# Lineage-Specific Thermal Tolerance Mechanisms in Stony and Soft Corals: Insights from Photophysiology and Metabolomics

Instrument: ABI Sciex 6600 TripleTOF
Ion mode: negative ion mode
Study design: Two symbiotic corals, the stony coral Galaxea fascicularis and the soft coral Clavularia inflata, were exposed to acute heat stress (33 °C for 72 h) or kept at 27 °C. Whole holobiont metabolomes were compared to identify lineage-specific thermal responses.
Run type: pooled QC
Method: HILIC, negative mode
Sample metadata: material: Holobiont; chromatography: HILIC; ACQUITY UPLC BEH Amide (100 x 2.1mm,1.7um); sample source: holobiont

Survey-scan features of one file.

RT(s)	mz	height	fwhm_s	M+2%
355	482.865	1.6e4	3	-
355	164.976	1.6e4	6	-
355	588.829	1.2e4	3	-
355	522.857	1.0e4	3	-
355	694.793	7.4e3	3	-
355	628.819	6.0e3	3	-
355	776.794	5.6e3	3	-
355	882.759	4.9e3	3	-
355	988.720	4.2e3	2	-
355	323.017	4.2e3	5	-
355	734.786	4.0e3	3	-
355	858.797	3.7e3	3	-
355	144.974	3.3e3	3	-
355	176.981	3.2e3	4	-
355	338.996	2.3e3	3	-
355	420.997	2.3e3	3	-
355	474.934	3.8e4	4	-
355	540.907	3.3e4	4	-
355	580.899	2.0e4	4	-
355	646.868	2.0e4	4	-
355	564.867	1.9e4	3	-
355	283.026	1.3e4	14	-
355	670.830	1.1e4	3	-
355	604.858	9.6e3	4	-
355	834.835	9.4e3	4	-
355	752.833	8.2e3	4	-
355	710.825	5.0e3	3	-
355	287.974	4.9e3	5	-
355	792.827	4.9e3	3	-
355	898.785	3.8e3	3	-
355	495.938	2.7e3	3	-
355	1046.759	2.7e3	2	-
355	486.969	2.6e3	6	-
355	560.904	2.5e3	4	-
355	1070.727	2.4e3	3	-
356	728.872	2.6e4	3	-
356	662.900	2.0e4	4	-
356	663.909	1.6e4	3	-
356	686.860	1.3e4	3	-
356	916.839	1.3e4	3	-
356	536.939	1.3e4	3	-
356	768.864	1.1e4	4	-
356	552.995	9.6e3	3	-
356	569.926	8.5e3	4	-
356	642.902	6.7e3	3	-
356	528.925	5.4e3	3	-
356	675.890	5.0e3	3	-
356	299.003	4.9e3	14	-
356	956.830	4.2e3	3	-
356	405.019	4.1e3	6	-
356	736.888	3.5e3	3	-
357	892.879	2.7e4	5	-
357	810.874	2.4e4	4	-
357	744.903	2.3e4	6	-
357	745.911	2.3e4	5	-
357	671.924	1.7e4	4	-
357	630.924	1.5e4	2	-
357	577.942	1.4e4	4	-
357	765.910	1.3e4	6	-
357	850.865	9.1e3	4	-
357	470.992	7.5e3	4	-
357	998.836	7.2e3	4	-
357	683.908	6.6e3	4	-
357	634.993	6.1e3	6	-
357	619.442	4.6e3	5	-
357	200.052	4.4e3	4	-
357	245.995	4.0e3	11	-
357	1038.834	3.6e3	3	-
357	381.003	3.5e3	11	-
357	871.882	3.5e3	4	-
357	260.087	2.6e3	3	-
357	908.907	3.7e4	9	-
357	826.906	3.2e4	9	-
357	329.984	2.4e4	11	-
357	651.929	2.3e4	4	-
357	618.943	2.2e4	8	-
357	712.926	2.0e4	6	-
357	610.927	1.2e4	4	-
357	932.870	1.1e4	6	-
357	839.899	1.0e4	9	-
357	156.026	9.9e3	9	-
357	806.907	9.3e3	5	-
357	975.870	9.1e3	5	-
357	1080.841	8.8e3	6	-
357	798.893	8.3e3	9	-
357	828.908	7.2e3	9	-
357	900.878	5.6e3	6	-
357	1096.873	5.5e3	4	-
357	589.923	4.3e3	4	-
357	560.966	2.6e3	4	-
358	659.946	3.7e4	8	-
358	692.932	3.6e4	7	-
358	533.981	2.5e4	10	-
358	616.985	1.2e4	7	-
358	734.433	1.1e4	6	-
358	910.920	9.6e3	7	-
358	888.911	8.9e3	7	-
358	952.914	7.8e3	4	-
358	754.426	6.1e3	7	-
358	566.463	5.0e3	6	-
358	713.424	4.5e3	7	-
358	492.000	3.3e3	9	-
358	741.946	3.8e4	7	-
358	990.909	3.7e4	7	-
358	1056.879	3.3e4	5	-
358	974.879	2.7e4	9	-
358	794.930	2.4e4	7	-
358	775.437	2.1e4	7	-
358	962.899	2.0e4	6	-
358	921.898	1.9e4	6	-
358	753.929	1.9e4	7	-
358	835.931	1.9e4	7	-
358	880.899	1.3e4	5	-
358	640.450	1.1e4	7	-
358	429.017	1.0e4	7	-
358	365.027	9.9e3	12	-
358	1097.880	9.4e3	6	-
358	905.962	9.2e3	6	-
358	1014.870	8.5e3	6	-
358	1034.911	7.5e3	7	-
358	1045.890	6.4e3	6	-
358	1150.856	6.4e3	3	-
358	660.447	6.3e3	7	-
358	402.032	6.0e3	6	-
358	628.970	5.8e3	5	-
358	716.998	5.7e3	4	-
358	1127.914	5.4e3	4	-
358	589.997	4.9e3	9	-
358	963.399	4.8e3	6	-
358	671.997	4.4e3	4	-
358	182.011	4.1e3	11	-
358	504.977	3.9e3	6	-
358	654.902	3.7e3	8	-
359	681.951	4.2e4	9	-
359	700.946	3.8e4	7	-
359	827.913	2.9e4	8	-
359	565.961	2.6e4	8	-
359	816.435	2.0e4	5	-
359	412.987	1.8e4	7	-
359	869.417	1.2e4	4	-
359	847.912	1.1e4	7	-
359	701.447	9.3e3	7	-
359	693.430	8.2e3	7	-
359	524.961	7.3e3	7	-
359	1034.925	6.9e3	4	-
359	599.448	6.6e3	4	-
359	1109.865	6.1e3	3	-
359	881.397	5.7e3	4	-
359	409.997	5.1e3	6	-
359	1191.852	4.9e3	4	-
359	994.888	4.4e3	8	-
359	1011.956	4.2e3	4	-
360	823.952	2.2e4	6	-
360	545.966	2.0e4	6	-
360	1003.907	1.4e4	6	-
360	594.981	1.2e4	5	-
360	958.925	1.2e4	4	-
360	992.908	1.1e4	6	-
360	142.995	1.1e4	11	-
360	992.418	1.0e4	6	-
360	864.949	1.0e4	4	-
360	607.464	7.1e3	7	-
360	1162.841	6.5e3	7	-
360	729.965	3.8e4	6	-
360	669.471	3.3e4	5	-
360	792.474	2.7e4	4	-
360	1085.902	1.9e4	5	-
360	939.434	1.3e4	5	-
360	968.453	1.3e4	2	-
360	739.491	1.2e4	4	-
360	304.055	1.2e4	6	-
360	1015.874	1.1e4	7	-
360	742.447	1.0e4	6	-
360	1115.424	1.0e4	4	-
360	1025.986	9.8e3	3	-
360	828.415	9.8e3	7	-
360	1011.919	8.2e3	4	-
360	811.967	8.1e3	4	-
360	657.484	7.6e3	3	-
360	941.901	7.6e3	4	-
360	385.796	7.4e3	4	-
360	566.040	6.3e3	4	-
360	676.979	6.3e3	4	-
360	1127.409	5.9e3	4	-
360	780.487	5.9e3	4	-
360	463.006	5.8e3	9	-
360	484.035	5.7e3	6	-
360	824.448	5.6e3	5	-
360	222.316	5.1e3	6	-
360	771.470	4.9e3	5	-
360	327.998	3.7e3	11	-
361	1125.040	4.3e4	3	-
361	909.914	3.9e4	6	-
361	751.473	3.4e4	4	-
361	763.455	3.4e4	6	-
361	1020.935	3.4e4	6	-
361	710.471	3.2e4	4	-
361	782.947	3.2e4	6	-
361	804.454	3.2e4	5	-
361	886.459	3.0e4	3	-
361	914.981	2.8e4	4	-
361	1073.917	2.8e4	4	-
361	845.455	2.7e4	4	-
361	722.453	2.7e4	6	-
361	1138.883	2.5e4	6	-
361	628.471	2.5e4	6	-
361	874.478	2.4e4	3	-
361	955.974	2.2e4	3	-
361	681.452	2.2e4	7	-
361	1130.950	2.1e4	5	-
361	980.436	2.0e4	3	-
361	857.438	1.9e4	6	-
361	770.968	1.9e4	6	-
361	1061.935	1.8e4	4	-
361	996.977	1.8e4	2	-
361	673.021	1.8e4	7	-
361	833.473	1.6e4	4	-
361	689.469	1.6e4	6	-
361	1143.944	1.5e4	2	-
361	635.987	1.4e4	6	-
361	917.934	1.4e4	5	-
361	915.480	1.3e4	2	-
361	1074.423	1.3e4	5	-
361	910.413	1.3e4	6	-
361	447.029	1.2e4	10	-
361	648.466	1.1e4	6	-
361	587.468	1.1e4	6	-
361	929.914	1.0e4	7	-
361	1009.458	9.8e3	4	-
361	537.010	9.2e3	3	-
361	619.011	8.2e3	4	-
361	373.005	8.2e3	6	-
361	549.274	8.0e3	4	-
361	631.014	7.8e3	4	-
361	1168.400	7.5e3	3	-
361	467.534	7.2e3	4	-
361	1024.986	7.2e3	4	-
361	970.912	7.0e3	6	-
361	775.931	6.7e3	7	-
361	320.030	5.4e3	5	-
361	701.015	4.8e3	2	-
361	573.160	4.7e3	6	-
361	652.431	4.3e3	4	-
361	942.986	3.2e4	6	28
361	876.930	2.3e4	6	-
361	898.435	2.2e4	5	-
361	1126.901	1.9e4	4	-
361	804.969	1.9e4	4	-
361	1102.950	1.9e4	4	-
361	140.575	1.8e4	7	-
361	1044.904	1.7e4	6	-
361	1179.880	1.1e4	4	-
361	730.468	1.0e4	6	-
361	1037.980	9.9e3	4	-
361	1045.395	9.6e3	6	-
361	836.428	7.7e3	6	-
361	291.004	6.7e3	6	-
361	922.403	6.0e3	6	-
361	1139.379	5.7e3	2	-
361	1144.449	4.9e3	2	-
361	409.680	4.5e3	8	-
361	1068.878	3.1e3	4	-
362	1154.912	1.7e4	6	-
362	910.424	1.5e4	5	-
362	963.892	9.3e3	7	-
362	893.878	6.0e3	3	-
362	529.033	4.8e3	6	-
363	724.910	7.1e3	6	-
363	330.991	6.5e3	4	-
363	870.920	5.1e3	4	-
363	728.873	2.2e4	3	-
363	662.899	1.9e4	4	-
363	227.062	1.8e4	6	-
363	768.864	1.2e4	4	-
363	850.868	1.0e4	3	-
363	834.832	7.8e3	2	-
363	600.955	5.0e3	4	-
363	956.828	4.3e3	2	-
363	391.065	4.1e3	3	-
363	405.018	4.1e3	4	-
363	309.064	3.4e3	5	-
363	284.028	2.6e3	5	-
363	577.054	2.5e3	2	-
363	874.823	2.4e3	3	-
364	474.936	3.8e4	4	-
364	540.908	3.7e4	4	-
364	580.899	2.1e4	2	-
364	646.868	1.8e4	3	-
364	604.860	1.1e4	3	-
364	752.830	7.8e3	3	-
364	413.048	6.9e3	4	-
364	552.992	5.3e3	3	-
364	710.823	4.4e3	2	-
364	495.052	4.1e3	4	-
364	661.029	4.0e3	2	-
364	940.806	3.9e3	4	-
364	858.800	3.9e3	2	-
365	392.933	3.8e4	4	-
365	310.932	3.7e4	4	-
365	458.903	2.8e4	4	-
365	482.865	1.9e4	3	-
365	564.868	1.8e4	3	-
365	164.976	1.8e4	6	-
365	498.897	1.8e4	4	-
365	588.828	1.2e4	2	-
365	670.831	9.8e3	2	-
365	694.796	6.0e3	3	-
365	470.991	5.5e3	4	-
365	249.043	5.2e3	2	-
365	840.749	4.7e3	3	-
365	331.046	4.2e3	6	-
365	734.781	3.3e3	2	-
365	988.723	2.9e3	3	-
365	758.748	2.6e3	2	-
365	294.901	3.8e4	4	-
365	228.930	3.4e4	4	-
365	376.903	3.2e4	4	-
365	400.863	3.0e4	3	-
365	334.893	2.4e4	4	-
365	416.894	2.1e4	4	-
365	612.789	1.9e4	3	-
365	440.856	1.4e4	3	-
365	506.826	1.4e4	3	-
365	824.718	1.2e4	2	-
365	522.856	1.0e4	3	-
365	546.818	8.6e3	4	-
365	628.825	7.0e3	3	-
365	718.755	6.7e3	3	-
365	331.048	5.7e3	5	-
365	882.758	4.8e3	3	-
365	355.008	4.6e3	5	-
365	652.784	4.2e3	2	-
365	1094.686	3.8e3	2	-
365	1012.685	3.5e3	2	-
365	371.039	3.3e3	4	-
365	100.985	3.0e3	7	-
365	460.970	2.8e3	4	-
365	367.879	2.2e3	2	-
365	486.966	2.2e3	2	-
366	272.918	4.0e3	5	-
366	437.008	3.5e3	4	-
366	395.000	3.2e3	4	-
366	60.017	3.2e3	229	-
366	354.917	2.9e3	3	-
366	241.015	2.4e3	4	-
366	167.042	2.4e4	9	-
366	122.966	8.8e3	6	-
366	273.005	7.0e3	6	-
366	312.998	4.8e3	4	-
366	289.036	4.5e3	5	-
366	378.968	3.7e3	5	-
366	166.956	3.5e3	5	-
366	240.963	2.8e3	7	-
366	312.904	2.4e3	6	-
366	162.958	2.2e3	5	-
367	207.035	7.0e3	5	-
370	719.220	2.3e4	3	10
370	865.288	2.1e4	3	13
370	782.215	1.2e4	3	9
370	779.239	5.7e3	3	-
370	230.037	1.1e4	13	-
370	117.018	4.5e3	3	-
370	109.040	2.9e3	13	-
370	211.028	2.5e3	19	-
370	388.072	2.4e3	4	-
371	127.050	1.6e4	14	-
371	294.073	2.8e3	5	-
372	275.123	3.2e3	3	-
372	244.165	5.2e3	7	-
372	203.102	4.3e3	9	-
372	202.070	3.0e3	6	-
374	310.148	1.7e4	4	-
374	236.112	1.4e4	4	-
374	165.039	8.3e3	4	-
374	312.127	6.3e3	4	-
374	191.054	2.2e3	4	-
374	313.110	3.4e4	7	2
374	250.131	6.2e3	3	-
375	299.095	1.6e4	4	-
375	173.055	7.1e3	3	-
375	446.147	6.6e3	8	-
375	258.144	6.0e3	4	-
375	272.084	5.3e3	7	-
375	332.089	3.2e3	4	-
375	164.037	2.9e3	15	-
375	104.035	2.7e3	17	-
376	113.035	2.1e3	17	-
376	401.118	2.1e3	10	-
377	242.078	6.9e3	4	-
377	316.113	5.9e3	5	-
377	598.312	2.7e3	5	-
377	318.093	2.3e3	3	-
378	171.005	4.3e3	4	-
378	449.211	3.2e3	5	-
378	362.127	2.4e3	4	-
379	267.009	1.3e4	11	13
379	506.149	2.7e3	8	-
379	601.320	2.3e3	3	-
379	404.100	3.7e4	6	4
379	473.157	1.9e4	8	5
